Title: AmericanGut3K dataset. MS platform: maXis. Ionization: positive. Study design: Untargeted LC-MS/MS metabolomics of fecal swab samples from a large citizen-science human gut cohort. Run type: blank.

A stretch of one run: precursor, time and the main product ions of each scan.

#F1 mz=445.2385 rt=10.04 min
strong (>30%): 445.243
medium (5-30%): 80.946 90.974 396.217 399.241 427.376 443.188 443.262 443.299 443.355

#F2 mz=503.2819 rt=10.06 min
strong (>30%): 503.281
medium (5-30%): 134.021 140.067 319.136 386.998 457.275 457.307 458.281 460.086 501.340

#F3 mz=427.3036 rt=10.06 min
strong (>30%): 427.301
medium (5-30%): 226.953 230.112 238.913 259.095 283.151 398.243 425.491
weak (<5%): 256.894 369.211

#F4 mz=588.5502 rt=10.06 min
strong (>30%): 588.553
medium (5-30%): 81.071 140.972 215.036 245.115 522.279 545.004 565.862 585.444 586.404

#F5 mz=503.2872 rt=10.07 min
strong (>30%): 123.052 216.918 315.327 437.193 457.275 500.277 500.866 501.289 501.345 501.396

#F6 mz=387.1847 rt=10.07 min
strong (>30%): 252.886 339.342 341.195 385.255
medium (5-30%): 82.944 90.972 187.096 205.005 259.135 342.191

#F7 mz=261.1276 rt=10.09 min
strong (>30%): 261.130
medium (5-30%): 91.979 162.094 189.119 219.122 228.894

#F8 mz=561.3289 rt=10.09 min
strong (>30%): 559.378 561.322
medium (5-30%): 226.951 559.450 559.524
weak (<5%): 177.117 324.924 398.089 437.146 515.337

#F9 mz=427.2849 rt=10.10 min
strong (>30%): 90.974 187.155 190.904 190.973 205.159 262.869 365.229
medium (5-30%): 109.105 138.145 283.171

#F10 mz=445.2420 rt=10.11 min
strong (>30%): 443.295 445.241
medium (5-30%): 115.076 280.844 331.151 399.231 403.988 427.213 430.122 443.330

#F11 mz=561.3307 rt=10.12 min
strong (>30%): 559.385 559.520 561.325
medium (5-30%): 83.084 158.962 181.905 226.950 515.307 558.389
weak (<5%): 536.371

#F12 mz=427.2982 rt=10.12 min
strong (>30%): 427.304
medium (5-30%): 80.948 90.975 99.046 163.001 190.901 208.918 359.963 369.168 425.293

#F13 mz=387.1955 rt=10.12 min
strong (>30%): 387.200
medium (5-30%): 80.944 81.069 140.977 165.131 216.921 283.154 341.194 385.255
weak (<5%): 304.975

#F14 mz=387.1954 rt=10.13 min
strong (>30%): 387.200
medium (5-30%): 341.194 385.261
weak (<5%): 91.052 216.925 218.916 341.275 344.977 345.013 385.217

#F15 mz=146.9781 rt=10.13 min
strong (>30%): 123.963
medium (5-30%): 124.928 133.959 146.981

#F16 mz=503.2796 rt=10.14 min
strong (>30%): 503.282
medium (5-30%): 117.083 296.866 435.113 457.274 501.322 501.384
weak (<5%): 90.974 184.889 458.302

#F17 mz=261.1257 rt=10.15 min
strong (>30%): 261.129
medium (5-30%): 90.974 242.195

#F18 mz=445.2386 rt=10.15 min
strong (>30%): 445.241
medium (5-30%): 140.063 311.003 358.238 359.029 387.204 399.235 401.242 443.306 443.333

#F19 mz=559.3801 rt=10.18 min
strong (>30%): 559.384
medium (5-30%): 87.034 115.077 133.085 226.946 324.891 515.322 556.386 557.399 557.439

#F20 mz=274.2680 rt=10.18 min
strong (>30%): 274.270
medium (5-30%): 256.231

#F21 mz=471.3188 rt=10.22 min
strong (>30%): 147.024 163.145 203.126 257.132 290.962 360.934 407.198 427.262 468.311 469.374

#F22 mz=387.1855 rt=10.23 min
strong (>30%): 385.257
medium (5-30%): 80.947 82.941 216.921 218.922 250.091 321.327 340.352 358.124 385.158

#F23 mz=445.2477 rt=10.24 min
strong (>30%): 443.301 443.335
medium (5-30%): 79.052 107.966 209.075 221.149 245.120 376.984 391.154 399.227

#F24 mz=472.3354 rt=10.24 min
strong (>30%): 472.332
medium (5-30%): 176.035 216.916 260.940 304.822 397.060 424.073 433.183 470.252 470.400

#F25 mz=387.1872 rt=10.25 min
strong (>30%): 385.257
medium (5-30%): 80.947 89.058 216.927 283.151 320.859 321.142 338.946 341.185 345.852

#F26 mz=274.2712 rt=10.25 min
strong (>30%): 274.270
medium (5-30%): 80.946 88.072 107.953 155.961 162.073 213.014 228.024 256.264

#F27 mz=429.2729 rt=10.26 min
strong (>30%): 427.303
medium (5-30%): 80.947 90.976 116.025 187.069 190.908 226.904 226.950 361.206
weak (<5%): 133.079

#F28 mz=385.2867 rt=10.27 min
strong (>30%): 383.277 385.291
medium (5-30%): 106.962 140.976 216.906 322.316 338.350 342.207 344.937 365.129

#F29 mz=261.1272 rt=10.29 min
strong (>30%): 261.129
medium (5-30%): 90.976 162.105 189.088

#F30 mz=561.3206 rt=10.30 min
strong (>30%): 559.381 559.516
medium (5-30%): 80.946 176.130 226.952 411.278 490.933 515.315 531.374 537.782
